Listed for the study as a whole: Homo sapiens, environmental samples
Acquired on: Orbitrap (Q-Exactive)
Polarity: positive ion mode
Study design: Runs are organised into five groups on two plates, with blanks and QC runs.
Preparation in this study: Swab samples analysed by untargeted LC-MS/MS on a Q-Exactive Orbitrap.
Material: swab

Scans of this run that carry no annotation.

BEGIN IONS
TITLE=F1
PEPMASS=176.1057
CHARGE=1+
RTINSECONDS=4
82.0532 37
83.0616 8
86.0250 14
88.0230 12
93.0459 5
94.0530 23
95.0618 14
107.0867 3
108.0689 15
120.0569 8
121.1024 4
133.0654 3
134.0713 44
135.0792 100
135.1183 3
136.0838 5
149.0239 3
149.0613 4
149.0966 4
153.0913 4
161.0844 12
176.1055 78
END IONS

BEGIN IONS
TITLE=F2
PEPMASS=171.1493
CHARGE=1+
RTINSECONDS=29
81.0710 2
83.0504 1
83.0871 16
89.0725 72
93.0712 1
95.0867 2
97.1024 4
107.0872 2
111.0459 8
111.0824 2
125.0972 2
139.0409 14
153.0927 1
171.1520 100
END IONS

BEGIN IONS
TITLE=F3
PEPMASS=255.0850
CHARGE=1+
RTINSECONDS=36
81.0712 18
83.0505 18
84.9611 21
85.0290 20
85.0663 18
87.0448 19
95.0506 27
97.0663 17
99.0446 23
109.0664 24
111.0456 18
123.0820 17
127.0772 17
137.0601 28
149.0973 16
151.0774 16
153.0564 16
162.0932 17
165.0895 28
196.0979 22
237.0738 22
255.0881 100
END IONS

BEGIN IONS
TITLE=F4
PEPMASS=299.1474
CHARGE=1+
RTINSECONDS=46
81.0711 4
83.0505 5
85.0297 5
86.0978 4
87.0455 5
95.0507 5
99.0457 5
109.0663 6
116.0725 4
127.0770 4
139.0408 6
151.0394 10
167.0725 8
181.0495 8
187.0307 9
191.0262 4
241.1087 5
255.0568 4
273.0690 5
281.1404 4
283.1669 7
299.1516 100
END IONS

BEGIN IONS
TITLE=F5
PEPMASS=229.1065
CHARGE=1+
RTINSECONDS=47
81.0704 5
84.0457 4
85.0662 4
86.0969 12
93.0704 3
95.0497 5
95.0861 4
97.0654 4
99.0446 4
109.0650 5
116.0722 7
123.0805 4
125.0600 4
149.0597 4
165.0934 3
167.0702 100
167.1092 6
168.0760 12
169.0861 4
193.0859 5
201.0464 4
229.1047 12
END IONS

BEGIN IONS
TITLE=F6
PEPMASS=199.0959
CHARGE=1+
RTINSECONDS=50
81.0713 16
93.0703 41
95.0496 100
97.0652 35
99.0445 71
99.0809 25
107.0859 19
109.0651 37
111.0444 26
111.0807 30
121.0649 26
123.0442 90
125.0599 17
135.0804 58
139.0753 96
141.0547 16
153.0911 31
155.0701 23
163.0753 49
181.0858 45
183.1016 16
199.0945 67
END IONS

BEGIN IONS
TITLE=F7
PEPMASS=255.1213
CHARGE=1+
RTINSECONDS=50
83.0506 11
85.0662 12
89.0602 15
95.0497 22
97.0663 11
98.0606 15
98.9846 17
99.0446 16
109.0651 12
121.0664 16
123.0804 11
125.0614 11
133.0876 11
151.0769 11
153.0315 19
187.0052 20
193.0995 16
215.0618 16
237.0786 11
239.1529 13
240.0597 13
255.1245 100
END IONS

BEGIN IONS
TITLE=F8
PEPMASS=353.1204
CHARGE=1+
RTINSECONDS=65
83.0505 1
85.0299 4
86.0976 1
97.0299 2
104.1087 1
114.0916 8
120.0823 1
125.0974 2
127.0404 2
181.0517 1
187.0303 2
188.0634 1
191.0703 1
205.0413 4
216.0564 2
219.0205 1
230.1433 1
241.0409 1
241.0792 1
259.0520 1
308.9055 1
353.1205 100
END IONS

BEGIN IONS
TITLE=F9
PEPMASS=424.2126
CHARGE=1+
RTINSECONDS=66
84.9612 6
139.0406 4
188.0617 3
198.0469 15
206.0725 3
216.0543 100
217.0579 8
234.0646 25
235.0716 3
311.0945 2
311.1275 44
312.1304 9
329.1443 5
END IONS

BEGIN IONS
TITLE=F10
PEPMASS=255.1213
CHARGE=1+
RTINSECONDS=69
93.0704 12
95.0497 21
97.0663 16
99.0446 23
109.0651 23
111.0445 12
111.0808 26
123.0807 16
135.0806 12
137.0600 12
149.0963 11
151.0762 13
165.0909 11
175.0760 12
193.0859 12
214.0197 11
221.0809 15
221.1172 12
232.0265 11
239.0907 16
239.1268 12
255.1201 100
END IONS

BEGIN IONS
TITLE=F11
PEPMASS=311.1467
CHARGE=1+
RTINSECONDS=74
81.0349 10
85.0297 7
95.0507 6
95.0864 3
99.0451 5
107.0869 3
109.0296 3
109.0661 3
111.0453 3
123.0817 3
125.0614 6
135.0817 3
141.0923 3
151.0389 100
169.0501 11
181.0863 8
183.1013 2
215.0619 10
243.0557 3
267.1236 3
295.0865 12
295.1184 3
END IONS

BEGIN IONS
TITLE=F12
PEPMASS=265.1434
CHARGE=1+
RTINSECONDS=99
93.0704 38
95.0496 53
105.0703 50
109.0651 57
119.0858 68
121.0651 44
135.0805 100
145.1012 42
147.0805 54
159.0806 49
159.1168 58
161.0961 65
165.0910 64
173.0961 43
175.0754 100
175.1117 67
187.1117 64
201.1274 63
203.1067 79
217.1222 39
229.1221 44
247.1327 76
END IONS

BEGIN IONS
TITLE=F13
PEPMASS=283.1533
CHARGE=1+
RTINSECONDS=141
93.0703 18
95.0496 80
95.0860 15
99.0444 58
107.0858 16
109.0650 29
111.0807 15
123.0806 22
125.0597 15
137.0961 16
139.0753 22
153.0909 35
161.0960 15
165.0909 24
183.1016 26
189.0909 15
205.1222 20
207.1015 19
225.1111 30
247.1324 29
265.1425 48
283.1514 100
END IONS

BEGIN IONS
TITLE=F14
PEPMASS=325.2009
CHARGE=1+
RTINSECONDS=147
85.0654 24
93.0704 26
95.0496 41
97.0652 23
99.0445 60
107.0859 32
109.0651 49
123.0805 43
125.0962 42
127.0754 27
133.1012 22
135.0804 26
137.0597 25
149.0960 24
153.0910 27
163.1117 26
165.0911 26
175.0390 59
181.0495 38
205.1256 23
211.0758 26
325.2040 100
END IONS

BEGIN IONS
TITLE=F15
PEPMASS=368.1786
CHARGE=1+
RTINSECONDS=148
99.0444 3
148.0504 7
218.1287 45
219.1320 7
236.1391 100
237.1425 16
349.1987 2
351.2148 4
END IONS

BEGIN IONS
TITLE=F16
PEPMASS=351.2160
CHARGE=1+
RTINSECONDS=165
93.0704 19
95.0496 18
95.0860 18
99.0445 39
107.0859 20
109.0651 24
119.0858 15
123.0806 25
125.0962 26
133.1013 18
135.0805 18
149.0960 24
153.0910 19
165.0910 17
167.1066 22
183.1017 24
189.1273 15
195.1017 20
209.1170 20
293.1795 27
333.2114 25
351.2206 100
END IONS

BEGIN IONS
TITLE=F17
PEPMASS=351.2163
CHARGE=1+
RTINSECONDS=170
93.0703 11
95.0496 10
95.0858 10
97.0651 11
99.0444 24
107.0494 18
107.0859 13
109.0651 17
115.0756 17
123.0806 17
125.0961 16
135.0804 14
149.0960 13
153.0909 14
165.0907 11
223.1314 11
268.0959 15
293.1718 17
333.1725 13
333.2112 10
335.2254 13
351.2198 100
END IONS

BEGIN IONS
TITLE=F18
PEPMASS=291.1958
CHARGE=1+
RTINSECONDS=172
81.0705 55
85.0662 56
93.0704 56
95.0860 73
99.0445 100
105.0701 51
107.0858 84
109.0651 79
119.0857 58
121.1013 48
123.0805 94
125.0978 79
127.1118 92
133.1011 55
135.0804 60
145.1010 54
147.1187 57
149.0960 67
155.1065 53
163.1116 74
189.1273 50
273.1893 50
END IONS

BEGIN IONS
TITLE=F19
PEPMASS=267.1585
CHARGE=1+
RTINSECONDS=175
93.0703 44
95.0859 43
97.0652 47
99.0445 100
107.0858 51
109.0651 53
119.0857 47
123.0806 61
125.0598 66
127.0754 42
145.1011 49
149.0960 47
150.0932 48
163.1116 45
181.1221 43
191.1066 55
209.1170 90
231.1378 50
233.1533 52
249.1159 59
249.1523 72
267.1619 93
END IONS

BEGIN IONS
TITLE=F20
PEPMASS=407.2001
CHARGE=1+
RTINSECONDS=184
81.0705 6
83.0497 5
85.0653 6
93.0703 6
95.0496 8
95.0860 7
97.0652 7
99.0445 12
107.0859 10
109.0651 11
111.0820 5
123.0806 10
125.0963 10
127.0755 6
135.0805 7
149.0962 6
153.0931 7
163.1117 6
165.0909 6
251.1250 9
389.2000 8
407.2025 100
END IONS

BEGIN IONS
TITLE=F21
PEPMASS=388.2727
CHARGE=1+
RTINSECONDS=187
81.0704 40
93.0704 41
95.0495 47
95.0859 42
99.0445 100
107.0859 55
109.0651 57
111.0807 40
121.1014 68
123.0806 56
125.0962 73
153.0909 46
163.1117 75
167.1066 41
181.1221 41
183.1015 55
227.1274 41
227.1632 42
291.1945 45
307.1898 86
309.2058 73
325.2008 64
END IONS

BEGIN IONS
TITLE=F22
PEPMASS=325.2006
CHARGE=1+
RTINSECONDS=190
81.0705 40
93.0703 47
95.0496 47
95.0860 53
97.0652 48
99.0445 94
99.0809 42
107.0858 57
109.0651 67
111.0807 38
119.0857 41
123.0806 72
125.0962 63
135.0805 46
137.0597 100
141.0910 44
151.0753 40
153.0909 39
163.0753 70
289.1844 40
307.1952 38
325.2045 68
END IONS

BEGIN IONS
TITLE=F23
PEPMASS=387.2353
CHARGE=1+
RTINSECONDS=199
95.0860 1
99.0444 1
109.0651 1
111.0807 1
125.0963 1
387.2350 100
END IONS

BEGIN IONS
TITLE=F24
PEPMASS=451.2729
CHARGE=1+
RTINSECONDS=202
93.0704 4
95.0495 3
95.0861 4
98.9846 4
99.0445 6
107.0858 4
109.0652 5
119.0857 3
121.1013 3
123.0806 5
125.0962 7
135.0805 4
137.0595 4
149.0962 3
163.1119 3
165.0909 4
183.1016 3
251.1252 4
335.1828 7
393.2264 5
433.2599 6
451.2709 100
END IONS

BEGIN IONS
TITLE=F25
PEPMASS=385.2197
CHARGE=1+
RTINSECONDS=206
81.0705 3
93.0703 4
95.0496 4
95.0859 4
97.0652 5
99.0444 7
107.0859 5
109.0651 4
109.1016 5
111.0807 4
123.0806 4
125.0961 5
135.0804 4
137.0598 4
137.0960 4
165.0908 6
167.0701 6
183.1018 4
305.0802 5
319.0957 3
337.1064 8
385.2193 100
END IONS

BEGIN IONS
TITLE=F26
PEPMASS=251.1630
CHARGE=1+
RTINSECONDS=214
81.0704 8
85.0653 16
93.0703 34
95.0859 8
99.0444 13
99.0808 6
105.0702 11
107.0858 11
109.0650 13
111.0807 6
123.0806 22
125.0962 28
133.1012 31
135.0804 7
147.1168 9
149.0960 6
151.1117 23
157.1011 7
169.1222 13
175.1116 17
233.1532 12
251.1618 100
END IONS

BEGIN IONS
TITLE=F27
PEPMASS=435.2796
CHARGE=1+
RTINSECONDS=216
93.0703 7
95.0860 9
97.1016 6
99.0444 8
107.0859 10
109.0653 8
109.1014 13
113.0599 7
123.0806 8
125.0962 15
127.0754 6
149.0962 6
153.0909 7
155.1065 7
167.0702 11
173.1175 15
181.0495 8
217.1467 12
275.1485 7
377.2317 7
417.2557 11
435.2801 100
END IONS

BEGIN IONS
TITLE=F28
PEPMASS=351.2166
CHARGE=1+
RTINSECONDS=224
93.0703 25
95.0860 19
99.0445 48
101.0601 23
107.0858 26
109.0651 21
111.0807 17
121.1014 19
123.0806 24
125.0599 18
125.0963 51
135.0804 20
149.0960 26
165.0909 16
167.1066 23
183.1015 24
189.1273 20
209.1170 32
293.1745 18
315.1951 21
333.2054 37
351.2206 100
END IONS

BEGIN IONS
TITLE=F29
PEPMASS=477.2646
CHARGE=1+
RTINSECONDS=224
81.0705 3
83.0497 4
85.0654 4
93.0704 4
95.0496 4
95.0861 4
98.9846 100
99.0445 5
105.0339 16
107.0858 5
109.0651 4
121.1014 3
123.0806 4
125.0962 8
127.0754 3
135.0804 3
149.0962 3
163.0753 48
163.1115 4
164.0788 6
165.0913 4
169.0623 8
END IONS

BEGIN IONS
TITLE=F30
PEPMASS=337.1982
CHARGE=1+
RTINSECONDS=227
81.0705 8
85.0653 6
93.0703 8
95.0496 6
95.0860 9
97.0653 6
99.0445 7
107.0859 13
109.0651 9
109.1015 7
119.0857 6
121.1014 6
123.0807 8
125.0962 10
127.1118 6
135.0805 6
149.0961 7
153.0910 6
155.1088 6
167.1066 10
250.1436 7
337.1982 100
END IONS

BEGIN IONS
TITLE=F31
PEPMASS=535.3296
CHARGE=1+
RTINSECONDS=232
93.0704 5
95.0497 5
95.0860 5
97.0652 5
99.0445 5
107.0859 7
109.0651 6
109.1016 4
111.0807 4
121.1015 4
123.0805 5
125.0963 9
133.1011 4
135.0804 4
137.0597 10
141.0911 4
149.0961 4
167.0699 3
419.2420 5
477.2858 4
517.3199 4
535.3283 100
END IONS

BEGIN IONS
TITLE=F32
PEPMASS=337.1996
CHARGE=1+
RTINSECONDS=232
81.0706 9
93.0704 12
95.0496 9
95.0860 17
99.0445 12
107.0859 12
109.0651 12
109.1016 9
111.0808 8
119.0859 9
123.0807 11
125.0963 10
127.1120 8
133.1013 9
135.0822 8
137.0964 7
141.0909 8
151.1119 8
155.1066 9
193.0612 13
307.0969 7
337.1983 100
END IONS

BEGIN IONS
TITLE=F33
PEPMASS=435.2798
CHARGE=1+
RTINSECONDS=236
81.0705 10
93.0704 9
95.0861 11
97.0653 9
99.0445 11
107.0859 11
109.0651 10
109.1015 8
111.0821 8
113.0600 10
121.0649 10
123.0806 9
125.0598 8
125.0963 15
127.0755 9
141.0910 10
149.0596 10
153.0910 9
167.0704 12
177.0573 9
209.0807 13
435.2792 100
END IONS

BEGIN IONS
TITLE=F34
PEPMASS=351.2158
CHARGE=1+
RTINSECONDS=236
81.0705 25
86.0606 21
93.0703 30
95.0507 23
95.0859 33
99.0445 36
107.0858 33
109.0651 29
109.1014 24
111.0821 20
119.0858 23
121.1014 26
123.0806 33
125.0962 29
133.1012 22
149.0235 21
149.0960 21
163.1116 20
167.1064 21
209.1203 28
333.2112 23
351.2207 100
END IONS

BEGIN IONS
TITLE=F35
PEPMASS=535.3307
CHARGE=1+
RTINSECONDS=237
81.0705 5
93.0704 5
95.0496 6
95.0860 6
97.0653 4
99.0445 6
107.0859 7
109.0652 7
109.1015 5
111.0809 5
121.1014 5
123.0807 7
125.0963 11
133.1014 5
137.0598 8
137.0961 4
149.0960 7
163.1116 5
167.0700 5
309.1678 5
477.2834 5
535.3293 100
END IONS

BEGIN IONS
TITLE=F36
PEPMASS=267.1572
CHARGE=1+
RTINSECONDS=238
81.0705 30
85.0653 29
93.0704 29
95.0496 23
95.0860 34
99.0445 44
99.0809 34
107.0859 34
109.0288 25
109.0664 28
111.0820 27
121.1014 29
123.0807 29
125.0978 25
133.1012 27
149.0961 24
191.1068 26
209.1172 43
231.1380 36
249.1525 41
249.1888 23
267.1570 100
END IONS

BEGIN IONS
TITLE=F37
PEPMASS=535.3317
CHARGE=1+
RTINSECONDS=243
81.0704 5
93.0704 5
95.0495 6
95.0860 6
99.0445 6
107.0859 9
109.0650 6
109.1016 5
111.0807 6
121.1015 5
123.0806 6
125.0962 12
127.1118 5
133.1011 4
135.0805 5
137.0598 7
149.0959 6
227.1268 5
335.1832 7
401.2174 5
517.3180 5
535.3287 100
END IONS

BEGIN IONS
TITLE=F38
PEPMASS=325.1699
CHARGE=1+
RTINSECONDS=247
81.0704 3
93.0703 3
95.0859 4
99.0444 3
99.0808 2
107.0858 9
109.1015 3
121.0762 3
121.1013 3
123.0806 4
125.0961 3
137.0596 3
147.0552 3
149.0232 5
149.0707 3
149.0960 3
167.1065 6
175.0501 21
193.0607 100
194.0641 11
211.0712 12
291.1949 3
END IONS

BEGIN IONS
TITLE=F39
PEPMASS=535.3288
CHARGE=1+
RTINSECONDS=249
81.0704 6
93.0704 6
95.0496 5
95.0860 7
99.0445 8
107.0859 10
109.0652 7
109.1015 7
111.0806 6
121.1013 6
123.0807 7
125.0963 13
127.1120 5
133.1011 6
135.0807 6
137.0598 6
149.0963 7
163.1118 5
227.1270 6
335.1832 7
477.2832 7
535.3286 100
END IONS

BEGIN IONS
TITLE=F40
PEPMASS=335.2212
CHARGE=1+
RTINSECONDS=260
81.0705 8
85.0654 5
93.0703 8
95.0860 9
99.0444 6
99.0808 6
105.0703 5
107.0859 10
109.0652 6
109.1015 8
111.0808 5
119.0858 5
121.1013 6
123.0805 7
125.0963 9
127.0755 6
133.1012 6
149.0233 11
149.0961 5
151.1116 7
317.2157 6
335.2252 100
END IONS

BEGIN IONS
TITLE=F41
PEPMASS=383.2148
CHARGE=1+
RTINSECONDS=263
81.0704 3
87.0446 2
93.0704 2
95.0860 5
99.0444 3
107.0858 2
109.1015 4
111.0807 2
125.0962 3
127.1118 5
147.0552 2
149.0234 3
175.0501 18
176.0536 2
193.0607 100
194.0642 11
211.0712 15
212.0745 2
249.1240 2
267.1337 3
307.1645 4
END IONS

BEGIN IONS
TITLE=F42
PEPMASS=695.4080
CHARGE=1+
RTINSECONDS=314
97.0263 2
139.0729 1
155.0677 1
213.1098 2
245.1256 4
289.1154 6
290.1196 1
313.1978 1
329.1931 2
371.2400 10
372.2435 2
387.2349 3
389.2510 1
429.2819 35
430.2851 9
431.2870 1
447.2924 6
448.2953 1
595.3549 1
621.3353 3
622.3387 1
695.4081 100
END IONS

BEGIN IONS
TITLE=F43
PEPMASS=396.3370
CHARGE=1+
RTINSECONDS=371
85.1018 13
212.1223 5
213.1292 6
226.1381 7
227.1428 11
229.1581 9
241.1618 8
283.2052 15
297.2207 43
298.2253 13
311.2043 6
311.2365 100
312.2414 56
313.2518 13
325.2522 48
326.2580 43
327.2639 11
339.2747 10
340.2798 5
353.2896 6
367.3033 5
379.2638 10
END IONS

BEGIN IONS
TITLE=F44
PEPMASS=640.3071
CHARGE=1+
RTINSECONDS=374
97.0774 15
431.1176 23
449.1284 100
450.1320 31
451.1418 77
452.1483 20
453.1410 21
461.1664 17
463.1479 20
465.1582 21
473.1674 27
474.1663 20
475.1777 31
489.1965 66
490.1985 24
491.1878 29
501.1964 35
517.2271 29
552.2624 13
570.2724 14
571.2575 57
572.2731 15
END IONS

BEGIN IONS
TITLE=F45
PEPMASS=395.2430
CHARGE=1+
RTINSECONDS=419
85.0769 5
89.0610 7
110.0726 4
112.0885 4
133.0878 7
145.1027 4
174.9922 6
189.0072 4
206.1197 7
297.2238 7
303.2336 8
311.2416 18
312.2459 5
325.2588 4
331.1852 4
349.1983 8
349.2352 38
395.2413 100
END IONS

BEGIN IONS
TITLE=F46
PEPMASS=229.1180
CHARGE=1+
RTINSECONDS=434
81.0457 7
106.0403 21
107.0618 13
110.0728 14
122.0729 13
146.0731 15
147.0684 71
147.0806 15
148.0756 10
148.0889 40
149.0723 15
149.0841 24
161.0822 17
163.0993 9
173.0837 6
187.1007 51
188.0942 31
188.1083 100
189.1141 40
190.1119 12
202.1112 14
211.1259 18
END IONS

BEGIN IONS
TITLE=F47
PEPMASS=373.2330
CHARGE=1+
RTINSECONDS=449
90.9772 73
91.0766 3
140.1167 3
327.1926 7
327.2268 100
328.2294 29
362.4406 3
370.9632 3
373.2374 25
END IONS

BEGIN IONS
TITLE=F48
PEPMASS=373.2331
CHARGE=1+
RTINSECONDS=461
78.9705 2
90.9772 65
173.0847 3
173.7954 3
183.8804 3
238.7363 3
261.0596 2
272.9539 2
327.1674 3
327.1933 4
327.2268 100
328.2311 21
373.2375 28
END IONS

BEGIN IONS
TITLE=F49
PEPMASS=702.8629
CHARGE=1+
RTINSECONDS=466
90.9771 42
158.9640 51
226.9513 100
227.9541 4
294.9384 7
362.9260 19
430.9130 6
END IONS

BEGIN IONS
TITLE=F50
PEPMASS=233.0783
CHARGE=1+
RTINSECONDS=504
84.9602 30
88.0226 6
99.9875 22
113.9654 17
117.9986 13
131.9755 4
158.9298 13
176.9406 16
188.9274 4
188.9704 6
191.9388 3
193.9328 20
204.9181 4
204.9362 18
206.9817 12
210.9535 13
211.9438 20
222.9461 6
224.9022 5
228.9624 4
229.9977 5
233.0821 100
END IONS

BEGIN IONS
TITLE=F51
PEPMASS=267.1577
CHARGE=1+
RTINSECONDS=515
95.0499 5
95.0868 5
99.0455 15
109.0659 5
109.1022 6
121.1024 5
123.0817 5
125.0606 5
145.1030 5
197.0152 7
209.1191 8
216.8909 65
226.8785 5
231.1404 5
234.9011 34
238.9168 5
243.8930 7
244.8856 100
245.0493 5
245.8884 8
249.1521 20
267.1561 83
END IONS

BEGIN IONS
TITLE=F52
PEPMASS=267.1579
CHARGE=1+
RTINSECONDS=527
81.0711 9
95.0868 9
97.0658 6
99.0454 18
113.0611 4
121.1029 7
123.0823 5
125.0610 7
135.0819 5
145.1024 5
149.0978 5
197.0140 8
209.1193 8
216.8906 45
220.9093 5
231.1399 8
234.9052 24
244.8858 87
245.8893 8
249.1506 10
256.9442 5
267.1565 100
END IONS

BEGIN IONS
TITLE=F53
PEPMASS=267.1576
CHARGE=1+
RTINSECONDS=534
81.0711 8
95.0868 7
99.0453 7
107.0868 8
116.8586 4
151.1132 5
188.8990 5
191.1093 8
209.1187 10
216.8913 51
220.9087 7
223.0108 4
231.1395 5
233.1577 5
234.9051 27
244.8857 91
245.8886 6
249.1514 5
267.1568 100
END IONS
